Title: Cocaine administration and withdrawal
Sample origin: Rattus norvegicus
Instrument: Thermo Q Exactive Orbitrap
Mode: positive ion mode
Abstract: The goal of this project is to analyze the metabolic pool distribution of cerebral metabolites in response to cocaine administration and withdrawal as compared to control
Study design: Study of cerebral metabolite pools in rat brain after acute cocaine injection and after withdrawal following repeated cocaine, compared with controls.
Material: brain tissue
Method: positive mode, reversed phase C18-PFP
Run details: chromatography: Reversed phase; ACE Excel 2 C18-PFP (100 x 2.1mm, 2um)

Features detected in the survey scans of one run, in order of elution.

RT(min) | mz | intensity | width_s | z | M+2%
0.70 | 294.9 | 1.5e5 | 3 | - | -
0.71 | 99.1 | 5.0e5 | 3 | - | -
0.71 | 146.2 | 3.9e5 | 2 | - | -
0.71 | 173.1 | 3.3e5 | 3 | - | -
0.71 | 222.1 | 3.0e5 | 4 | 1 | -
0.71 | 153.1 | 2.7e5 | 2 | - | -
0.71 | 127.2 | 2.5e5 | 2 | - | -
0.71 | 282.2 | 2.4e5 | 2 | - | -
0.71 | 310.1 | 2.4e5 | 2 | 1 | -
0.71 | 197.0 | 1.7e5 | 3 | - | -
0.71 | 131.0 | 1.5e5 | 2 | - | -
0.71 | 191.0 | 1.5e6 | 2 | 1 | 2
0.71 | 440.8 | 8.9e5 | 2 | 1 | 5
0.71 | 538.6 | 1.8e5 | 2 | 1 | 8
0.71 | 325.0 | 1.3e5 | 2 | 1 | -
0.72 | 93.1 | 1.2e7 | 9 | 1 | 1
0.72 | 111.0 | 1.4e6 | 9 | 1 | -
0.72 | 104.2 | 1.2e6 | 2 | 1 | -
0.72 | 110.3 | 8.2e5 | 13 | - | -
0.72 | 124.9 | 6.6e5 | 12 | - | -
0.72 | 782.7 | 3.8e5 | 3 | 1 | 10
0.72 | 684.8 | 2.2e5 | 2 | 1 | 16
0.72 | 514.8 | 2.1e5 | 2 | 1 | 8
0.72 | 360.0 | 1.8e5 | 4 | - | -
0.73 | 185.0 | 1.0e6 | 5 | 1 | -
0.73 | 157.1 | 9.8e5 | 2 | 1 | -
0.73 | 203.2 | 5.3e5 | 2 | 1 | -
0.73 | 207.7 | 6.1e5 | 2 | 1 | -
0.73 | 162.2 | 3.0e5 | 3 | - | -
0.73 | 457.9 | 2.2e5 | 2 | 1 | -
0.74 | 116.1 | 3.3e7 | 3 | 1 | -
0.74 | 230.9 | 8.3e5 | 2 | 1 | -
0.74 | 213.8 | 1.7e5 | 3 | - | -
0.78 | 508.8 | 4.3e5 | 2 | 1 | 6
0.78 | 352.9 | 3.5e5 | 2 | 1 | 5
0.78 | 606.8 | 2.1e5 | 2 | 1 | 8
0.78 | 426.9 | 1.3e5 | 2 | 1 | -
0.79 | 272.0 | 4.8e5 | 2 | 1 | 4
0.80 | 198.1 | 2.3e5 | 3 | 1 | -
0.80 | 758.7 | 2.2e5 | 2 | 1 | -
0.80 | 175.2 | 9.6e5 | 3 | - | -
0.81 | 602.8 | 3.5e5 | 3 | 1 | 6
0.81 | 486.8 | 2.6e5 | 2 | 1 | 7
0.82 | 522.0 | 4.8e5 | 3 | 1 | 8
0.82 | 504.7 | 3.4e5 | 3 | 1 | -
0.83 | 176.2 | 1.2e6 | 3 | 1 | -
0.83 | 306.1 | 2.1e5 | 3 | 1 | 2
0.84 | 255.0 | 1.3e6 | 2 | 1 | 2
0.86 | 150.1 | 1.1e6 | 2 | 1 | 21
0.87 | 135.1 | 2.1e5 | 2 | - | -
0.88 | 228.1 | 5.5e5 | 2 | 1 | 2
0.88 | 683.9 | 5.3e5 | 2 | 1 | 7
0.88 | 102.2 | 1.9e5 | 11 | - | -
0.88 | 764.7 | 1.5e5 | 2 | 1 | 10
0.89 | 666.8 | 7.3e5 | 2 | 1 | 7
0.89 | 666.2 | 2.0e5 | 2 | - | -
0.90 | 278.1 | 9.3e5 | 2 | 1 | 5
0.90 | 160.2 | 3.7e5 | 2 | 1 | 8
0.90 | 219.2 | 2.4e5 | 2 | 1 | -
0.91 | 136.1 | 2.5e5 | 2 | 1 | -
0.93 | 174.1 | 6.6e5 | 2 | 1 | -
0.95 | 784.0 | 9.2e5 | 2 | 1 | 12
0.95 | 207.1 | 1.6e5 | 2 | 1 | -
0.95 | 118.1 | 4.1e7 | 3 | 1 | -
0.95 | 234.8 | 2.0e6 | 2 | 1 | 2
0.95 | 209.8 | 4.2e5 | 3 | 1 | -
0.95 | 360.5 | 1.6e5 | 2 | - | -
0.95 | 177.9 | 1.4e5 | 3 | - | -
0.96 | 146.2 | 7.4e5 | 3 | 1 | -
0.96 | 244.1 | 3.6e5 | 3 | 1 | -
0.96 | 234.2 | 3.2e5 | 2 | - | -
1.00 | 219.1 | 1.5e5 | 3 | 1 | 17
1.01 | 130.1 | 1.0e6 | 2 | 1 | -
1.01 | 217.2 | 1.9e5 | 2 | 1 | -
1.02 | 113.1 | 8.1e5 | 2 | - | -
1.02 | 104.2 | 4.5e5 | 2 | - | -
1.02 | 189.1 | 2.8e5 | 2 | 1 | -
1.02 | 245.1 | 2.3e5 | 2 | 1 | 26
1.03 | 324.0 | 3.0e5 | 2 | 1 | -
1.04 | 828.8 | 9.0e5 | 4 | 1 | 9
1.04 | 845.9 | 5.5e5 | 4 | 1 | 10
1.06 | 167.1 | 1.5e5 | 2 | - | -
1.06 | 170.1 | 7.7e6 | 2 | 1 | 1
1.06 | 998.0 | 2.2e5 | 2 | 1 | 6
1.07 | 91.1 | 3.7e5 | 28 | - | -
1.07 | 109.1 | 1.3e5 | 3 | - | -
1.08 | 130.2 | 2.5e5 | 2 | - | -
1.08 | 185.1 | 2.0e5 | 2 | - | -
1.09 | 169.1 | 1.5e6 | 4 | - | -
1.09 | 336.9 | 5.4e5 | 2 | 1 | -
1.09 | 504.5 | 3.8e5 | 2 | 1 | 5
1.09 | 672.4 | 2.9e5 | 1 | - | -
1.09 | 503.8 | 1.4e5 | 1 | - | -
1.10 | 124.1 | 1.6e6 | 2 | - | -
1.10 | 153.1 | 2.5e7 | 2 | 1 | 4
1.10 | 304.8 | 2.5e5 | 1 | 1 | 9
1.10 | 488.6 | 2.0e5 | 2 | 1 | -
1.10 | 656.0 | 1.8e5 | 3 | - | -
1.11 | 301.7 | 2.1e5 | 1 | 1 | -
1.12 | 150.1 | 1.2e7 | 2 | 1 | -
1.12 | 300.7 | 2.8e5 | 2 | - | -
1.13 | 149.0 | 1.6e6 | 3 | - | -
1.13 | 990.9 | 2.7e5 | 6 | 1 | -
1.13 | 131.1 | 1.6e5 | 4 | - | -
1.13 | 280.1 | 4.3e6 | 2 | 1 | 7
1.13 | 137.1 | 3.2e6 | 2 | 1 | -
1.13 | 166.0 | 9.3e5 | 5 | 1 | 4
1.13 | 247.2 | 6.3e5 | 2 | 1 | 4
1.13 | 123.1 | 3.2e5 | 2 | - | -
1.13 | 415.6 | 2.1e5 | 2 | - | -
1.13 | 230.1 | 2.0e5 | 2 | 1 | -
1.13 | 273.1 | 1.6e5 | 2 | 1 | -
1.14 | 114.2 | 8.1e5 | 2 | 1 | -
1.15 | 105.1 | 2.0e5 | 4 | - | -
1.15 | 88.2 | 1.3e5 | 4 | - | -
1.18 | 102.2 | 2.4e5 | 20 | - | -
1.23 | 738.9 | 2.5e5 | 2 | - | -
1.23 | 657.8 | 2.0e5 | 3 | 1 | 7
1.23 | 739.4 | 4.3e5 | 2 | - | -
1.23 | 316.2 | 3.3e5 | 2 | 1 | 14
1.24 | 820.0 | 2.7e5 | 2 | - | -
1.24 | 828.5 | 1.5e5 | 2 | - | -
1.24 | 820.7 | 1.5e5 | 3 | 1 | -
1.25 | 972.0 | 1.3e5 | 2 | 1 | 25
1.25 | 896.5 | 1.3e5 | 2 | - | -
1.26 | 153.1 | 2.4e6 | 2 | 1 | -
1.26 | 304.9 | 3.5e5 | 2 | 1 | -
1.26 | 202.2 | 2.6e5 | 2 | 1 | 9
1.26 | 901.1 | 1.9e5 | 3 | 1 | 8
1.27 | 259.0 | 5.1e5 | 3 | 1 | -
1.27 | 312.1 | 5.1e5 | 3 | 1 | 9
1.27 | 124.2 | 4.6e5 | 3 | - | -
1.27 | 107.1 | 2.9e5 | 2 | - | -
1.27 | 982.3 | 1.4e5 | 3 | 1 | -
1.27 | 139.0 | 2.6e5 | 3 | 1 | -
1.27 | 281.9 | 1.8e5 | 2 | 1 | -
1.27 | 221.1 | 1.7e5 | 2 | 1 | -
1.28 | 225.1 | 4.7e5 | 2 | 1 | 12
1.28 | 332.1 | 1.5e5 | 3 | 1 | -
1.29 | 130.1 | 9.6e5 | 2 | - | -
1.29 | 147.0 | 4.0e5 | 2 | - | -
1.29 | 348.1 | 3.3e5 | 2 | 1 | 4
1.29 | 161.9 | 2.0e5 | 2 | - | -
1.29 | 241.2 | 2.1e5 | 11 | 1 | 6
1.31 | 233.2 | 3.1e5 | 2 | 1 | 8
1.31 | 374.1 | 1.8e5 | 2 | - | -
1.31 | 186.2 | 5.7e6 | 2 | 1 | 1
1.31 | 429.8 | 9.7e5 | 2 | 1 | 4
1.31 | 488.7 | 4.9e5 | 2 | 1 | 3
1.31 | 672.8 | 1.7e5 | 2 | - | -
1.32 | 185.2 | 2.9e5 | 2 | - | -
1.32 | 429.0 | 1.8e5 | 3 | - | -
1.32 | 375.0 | 1.6e5 | 2 | - | -
1.33 | 245.1 | 1.2e6 | 3 | 1 | 3
1.33 | 673.4 | 1.3e5 | 3 | - | -
1.34 | 326.2 | 1.3e5 | 2 | 1 | 10
1.34 | 118.2 | 6.6e5 | 3 | - | -
1.35 | 196.1 | 5.7e5 | 2 | 1 | 12
1.36 | 174.2 | 1.4e5 | 2 | - | -
1.36 | 119.1 | 3.3e5 | 2 | 1 | -
1.37 | 238.1 | 7.1e5 | 2 | 1 | -
1.37 | 136.1 | 1.4e5 | 2 | - | -
1.38 | 181.1 | 1.6e5 | 4 | - | -
1.38 | 386.0 | 2.2e5 | 2 | 1 | 9
1.38 | 145.2 | 1.4e5 | 17 | - | -
1.39 | 164.1 | 1.8e5 | 2 | 1 | -
1.41 | 135.1 | 1.7e5 | 2 | - | -
1.41 | 152.1 | 1.6e5 | 2 | - | -
1.43 | 268.1 | 1.8e5 | 2 | - | -
1.43 | 132.1 | 5.1e7 | 3 | 1 | -
1.43 | 262.8 | 2.6e6 | 2 | 1 | 3
1.43 | 262.1 | 4.8e5 | 2 | - | -
1.43 | 86.2 | 2.6e5 | 3 | - | -
1.43 | 476.6 | 1.7e5 | 3 | 1 | -
1.43 | 191.9 | 1.3e5 | 3 | - | -
1.44 | 537.9 | 2.9e5 | 2 | 1 | -
1.45 | 252.2 | 3.9e5 | 2 | 1 | 4
1.47 | 269.0 | 1.7e6 | 2 | 1 | 2
1.47 | 284.0 | 9.7e5 | 1 | 1 | 3
1.47 | 551.7 | 4.9e5 | 2 | - | -
1.48 | 536.8 | 1.0e6 | 2 | 1 | 5
1.49 | 135.1 | 2.2e7 | 2 | 1 | 1
1.49 | 399.7 | 1.4e6 | 2 | 1 | 15
1.49 | 402.7 | 1.4e6 | 2 | 1 | 3
1.49 | 265.9 | 1.1e6 | 2 | 1 | -
1.49 | 265.2 | 3.0e5 | 2 | - | -
1.50 | 132.1 | 3.9e7 | 3 | 1 | -
1.50 | 262.9 | 1.6e6 | 2 | 1 | -
1.50 | 262.2 | 4.1e5 | 3 | - | -
1.50 | 86.2 | 1.9e5 | 3 | - | -
1.51 | 192.0 | 1.4e5 | 3 | - | -
1.55 | 159.1 | 4.2e5 | 2 | 1 | -
1.56 | 126.1 | 2.7e5 | 2 | 1 | -
1.57 | 294.1 | 3.9e6 | 3 | 1 | 2
1.58 | 180.1 | 7.0e5 | 2 | 1 | -
1.60 | 371.1 | 4.7e5 | 2 | 1 | 4
1.60 | 288.1 | 2.6e5 | 2 | 1 | 5
1.61 | 285.0 | 2.7e5 | 2 | 1 | -
1.63 | 102.2 | 3.3e5 | 19 | 1 | -
1.63 | 162.1 | 2.5e5 | 2 | - | -
1.63 | 183.1 | 1.9e5 | 2 | - | -
1.66 | 198.1 | 2.9e5 | 2 | - | -
1.66 | 285.0 | 1.8e5 | 2 | 1 | -
1.70 | 133.1 | 2.0e5 | 3 | - | -
1.71 | 209.1 | 3.3e6 | 2 | 1 | 1
1.72 | 298.0 | 2.7e5 | 2 | 1 | -
1.72 | 243.3 | 1.9e5 | 2 | - | -
1.74 | 282.9 | 1.7e5 | 2 | 1 | -
1.76 | 250.2 | 1.3e5 | 2 | - | -
1.83 | 174.2 | 1.9e7 | 2 | 1 | 1
1.83 | 347.0 | 5.7e5 | 2 | 1 | -
1.83 | 360.2 | 1.8e5 | 2 | - | -
1.84 | 173.4 | 1.4e6 | 2 | - | -
1.84 | 339.0 | 3.4e5 | 1 | 1 | 6
1.84 | 247.2 | 1.7e5 | 2 | 1 | -
1.85 | 338.3 | 2.1e5 | 2 | - | -
1.85 | 166.1 | 4.8e7 | 2 | 1 | 1
1.85 | 330.8 | 2.4e6 | 2 | 1 | 3
1.85 | 330.2 | 5.2e5 | 2 | - | -
1.85 | 120.2 | 2.0e5 | 2 | 1 | -
1.86 | 415.8 | 1.5e5 | 2 | 1 | 9
1.86 | 362.7 | 2.3e5 | 2 | 1 | -
1.86 | 225.2 | 1.4e5 | 3 | 1 | -
1.87 | 198.1 | 3.1e6 | 2 | 1 | 1
1.89 | 96.0 | 1.6e5 | 8 | - | -
1.90 | 328.1 | 2.6e6 | 2 | 1 | -
1.91 | 360.1 | 2.0e5 | 2 | - | -
1.92 | 551.0 | 1.5e5 | 2 | 1 | -
1.94 | 520.0 | 3.0e5 | 2 | 1 | 9
1.94 | 269.1 | 1.3e5 | 2 | 1 | 13
1.95 | 196.0 | 4.5e5 | 2 | 1 | -
1.96 | 133.1 | 1.5e5 | 2 | - | -
2.00 | 220.1 | 3.5e6 | 2 | 1 | 2
2.00 | 438.6 | 2.5e5 | 2 | 1 | -
2.00 | 461.0 | 1.3e5 | 2 | 1 | 16
2.00 | 384.1 | 1.0e6 | 2 | 1 | 4
2.03 | 374.2 | 2.0e5 | 2 | - | -
2.03 | 358.0 | 1.4e6 | 2 | 1 | 4
2.03 | 374.9 | 7.7e5 | 2 | 1 | 4
2.03 | 714.9 | 3.1e5 | 1 | 1 | 9
2.03 | 316.3 | 1.7e5 | 2 | 1 | -
2.05 | 189.1 | 1.4e5 | 2 | 1 | -
2.06 | 418.0 | 2.2e5 | 3 | 1 | 28
2.11 | 162.1 | 1.8e5 | 2 | - | -
2.13 | 316.1 | 6.9e5 | 2 | 1 | 3
2.16 | 367.1 | 8.8e5 | 2 | 1 | 3
2.17 | 210.1 | 1.5e7 | 1 | 1 | 2
2.17 | 419.0 | 5.6e5 | 1 | 1 | 5
2.17 | 418.2 | 1.4e5 | 1 | - | -
2.18 | 209.3 | 1.7e6 | 2 | - | -
2.18 | 413.9 | 6.3e5 | 1 | 1 | 4
2.19 | 188.2 | 2.2e5 | 2 | 1 | -
2.19 | 819.7 | 1.6e5 | 2 | 1 | -
2.20 | 205.1 | 3.2e7 | 2 | 1 | 1
2.20 | 408.8 | 2.1e6 | 2 | 1 | 5
2.21 | 288.2 | 1.8e5 | 2 | 1 | -
2.22 | 256.0 | 2.2e5 | 2 | 1 | -
2.27 | 316.2 | 1.6e5 | 2 | 1 | 6
2.29 | 459.6 | 2.4e5 | 3 | - | -
2.29 | 612.4 | 1.7e5 | 2 | - | -
2.29 | 95.7 | 1.4e5 | 8 | - | -
2.33 | 130.2 | 2.7e6 | 2 | 1 | -
2.37 | 146.2 | 2.0e5 | 2 | - | -
2.42 | 626.0 | 1.7e5 | 2 | 1 | 10
2.43 | 114.2 | 4.4e5 | 3 | 1 | -
2.43 | 300.1 | 3.3e5 | 2 | 1 | -
2.44 | 261.2 | 1.5e5 | 2 | - | -
2.44 | 160.1 | 1.4e5 | 2 | 1 | -
2.46 | 596.1 | 1.3e5 | 2 | 1 | 11
2.47 | 571.4 | 2.3e5 | 2 | 1 | -
2.48 | 571.6 | 2.0e5 | 4 | 1 | -
2.50 | 227.2 | 4.0e5 | 18 | 1 | -
2.50 | 197.1 | 7.0e5 | 2 | - | -
2.50 | 198.1 | 2.3e5 | 2 | - | -
2.52 | 187.0 | 8.5e5 | 2 | 1 | -
2.52 | 416.1 | 3.8e5 | 3 | 1 | -
2.52 | 360.0 | 2.6e5 | 2 | 1 | -
2.52 | 191.2 | 1.8e5 | 2 | - | -
2.53 | 169.2 | 7.5e6 | 2 | - | -
2.53 | 186.0 | 2.6e6 | 3 | - | -
2.53 | 170.2 | 2.0e6 | 2 | 1 | -
2.53 | 337.9 | 4.8e5 | 2 | 1 | -
2.53 | 359.0 | 4.4e5 | 2 | - | -
2.53 | 358.1 | 2.2e5 | 2 | - | -
2.53 | 447.2 | 2.1e5 | 2 | - | -
2.53 | 363.5 | 1.6e5 | 2 | - | -
2.53 | 334.9 | 1.3e5 | 3 | - | -
2.54 | 168.3 | 1.6e6 | 2 | - | -
2.54 | 336.8 | 7.4e5 | 2 | - | -
2.54 | 352.8 | 7.1e5 | 2 | 1 | 9
2.54 | 335.9 | 2.9e5 | 3 | - | -
2.54 | 573.8 | 2.1e5 | 1 | - | -
2.54 | 374.9 | 1.5e5 | 1 | 1 | -
2.54 | 574.9 | 1.4e5 | 2 | 1 | -
2.55 | 351.9 | 3.0e5 | 2 | - | -
2.55 | 261.2 | 2.7e5 | 2 | 1 | -
2.55 | 390.9 | 1.9e5 | 3 | 1 | -
2.56 | 185.1 | 6.4e6 | 3 | - | -
2.56 | 368.9 | 2.1e6 | 2 | 1 | 5
2.56 | 202.0 | 1.0e6 | 3 | 1 | -
2.56 | 368.1 | 7.3e5 | 2 | - | -
2.56 | 385.5 | 3.6e5 | 2 | 1 | 5
2.56 | 207.2 | 1.5e5 | 3 | - | -
2.56 | 606.0 | 1.4e5 | 2 | 1 | 26
2.57 | 201.3 | 2.6e5 | 3 | - | -
2.61 | 567.1 | 6.4e5 | 2 | - | -
2.62 | 453.9 | 2.1e5 | 2 | 1 | -
2.62 | 401.8 | 1.7e5 | 3 | 1 | 11
2.62 | 195.9 | 1.7e5 | 7 | - | -
2.62 | 717.3 | 1.3e5 | 2 | - | -
2.63 | 235.2 | 6.9e5 | 2 | 1 | 3
2.63 | 344.1 | 4.2e5 | 2 | 1 | 4
2.65 | 190.1 | 2.5e5 | 7 | - | -
2.65 | 627.8 | 1.6e5 | 2 | 1 | -
2.67 | 302.2 | 1.6e5 | 2 | 1 | -
2.68 | 449.8 | 2.1e5 | 2 | 1 | -
2.69 | 200.1 | 4.0e7 | 2 | 1 | 27
2.69 | 362.1 | 2.5e6 | 3 | 1 | -
2.69 | 398.7 | 1.3e6 | 2 | 1 | -
2.69 | 364.1 | 8.2e5 | 3 | 1 | 6
2.69 | 400.7 | 7.3e5 | 2 | 1 | 20
2.70 | 350.9 | 1.4e5 | 3 | 1 | 26
2.71 | 699.0 | 2.8e5 | 2 | - | -
2.71 | 559.5 | 1.7e5 | 3 | - | -
2.72 | 874.8 | 4.3e5 | 3 | - | -
2.73 | 875.1 | 6.8e5 | 2 | - | -
2.73 | 656.0 | 3.3e5 | 2 | - | -
2.73 | 166.1 | 2.6e5 | 8 | - | -
2.73 | 656.6 | 2.7e6 | 3 | - | -
2.73 | 525.5 | 1.2e6 | 2 | - | -
2.73 | 669.9 | 3.4e5 | 2 | - | -
2.73 | 543.3 | 1.4e5 | 2 | 1 | -
2.73 | 692.8 | 1.3e5 | 1 | - | -
2.74 | 503.0 | 7.4e5 | 2 | - | -
2.75 | 670.3 | 3.6e5 | 3 | - | -
2.75 | 245.1 | 1.9e5 | 2 | 1 | 16
2.75 | 495.7 | 1.6e5 | 3 | - | -
2.76 | 539.1 | 3.2e5 | 2 | 1 | -
2.77 | 739.6 | 1.7e5 | 3 | - | -
2.78 | 96.0 | 1.9e5 | 5 | - | -
2.79 | 739.9 | 3.2e5 | 3 | - | -
2.79 | 563.8 | 1.6e5 | 2 | - | -
2.79 | 388.2 | 5.4e5 | 2 | 1 | 5
2.79 | 969.7 | 2.1e5 | 2 | - | -
2.79 | 652.3 | 1.7e5 | 3 | - | -
2.79 | 492.1 | 1.5e5 | 3 | - | -
2.79 | 149.1 | 1.3e5 | 9 | - | -
2.80 | 808.7 | 2.5e5 | 4 | - | -
2.81 | 970.2 | 5.2e5 | 3 | - | -
2.81 | 550.4 | 2.0e5 | 2 | 1 | 6
2.81 | 698.3 | 1.4e5 | 2 | 1 | -
2.81 | 190.1 | 2.9e5 | 2 | 1 | -
2.82 | 510.0 | 1.1e6 | 2 | - | -
2.82 | 679.3 | 4.8e5 | 3 | - | -
2.82 | 673.2 | 1.6e5 | 4 | 1 | -
2.83 | 682.4 | 2.5e5 | 3 | - | -
2.83 | 377.2 | 4.7e6 | 2 | 1 | 3
2.83 | 752.6 | 3.3e5 | 3 | 1 | -
2.83 | 852.7 | 2.5e5 | 2 | 1 | -
2.85 | 676.0 | 3.6e5 | 2 | - | -
2.85 | 236.0 | 2.5e5 | 2 | 1 | -
2.87 | 592.5 | 1.1e6 | 2 | - | -
2.87 | 506.5 | 9.2e5 | 2 | - | -
2.87 | 674.7 | 4.5e5 | 3 | 1 | -
2.87 | 789.3 | 3.1e5 | 3 | - | -
2.87 | 667.1 | 3.1e5 | 3 | 1 | 17
2.87 | 570.8 | 1.9e5 | 2 | - | -
2.87 | 546.8 | 1.4e5 | 3 | 1 | 26
2.87 | 474.1 | 1.4e5 | 3 | 1 | -
2.87 | 634.8 | 2.7e5 | 4 | - | -
2.87 | 500.6 | 1.4e5 | 2 | - | -
2.88 | 793.1 | 3.9e5 | 4 | - | -
2.88 | 624.6 | 3.8e5 | 2 | - | -
2.89 | 624.3 | 2.8e5 | 2 | - | -
2.89 | 96.0 | 2.4e5 | 5 | - | -
2.89 | 468.5 | 1.5e5 | 3 | 1 | -
2.89 | 811.1 | 1.4e5 | 6 | - | -
2.90 | 244.1 | 9.2e6 | 2 | 1 | -
2.90 | 246.1 | 8.4e6 | 2 | 1 | 1
2.90 | 818.4 | 1.0e6 | 2 | - | -
2.90 | 655.0 | 4.1e5 | 4 | - | -
2.90 | 488.7 | 2.0e5 | 2 | 1 | -
2.90 | 545.8 | 1.7e5 | 2 | - | -
2.91 | 642.0 | 2.6e5 | 3 | 1 | -
2.91 | 973.1 | 2.1e5 | 2 | 1 | -
2.92 | 196.0 | 3.3e5 | 3 | - | -
2.92 | 197.1 | 2.4e5 | 2 | - | -
2.93 | 702.3 | 1.3e6 | 2 | - | -
2.93 | 877.6 | 1.0e6 | 2 | - | -
2.94 | 432.2 | 4.2e5 | 2 | 1 | -
2.94 | 746.1 | 3.0e5 | 2 | 1 | -
2.94 | 585.5 | 2.6e5 | 3 | - | -
2.95 | 599.6 | 2.0e6 | 2 | - | -
2.95 | 799.1 | 8.2e5 | 2 | - | -
2.95 | 877.1 | 4.0e5 | 2 | - | -
2.95 | 479.8 | 3.2e5 | 2 | - | -
2.95 | 613.6 | 1.4e5 | 3 | - | -
2.95 | 612.5 | 1.3e5 | 2 | - | -
2.95 | 798.6 | 6.0e5 | 2 | - | -
2.95 | 724.0 | 1.7e5 | 2 | 1 | -
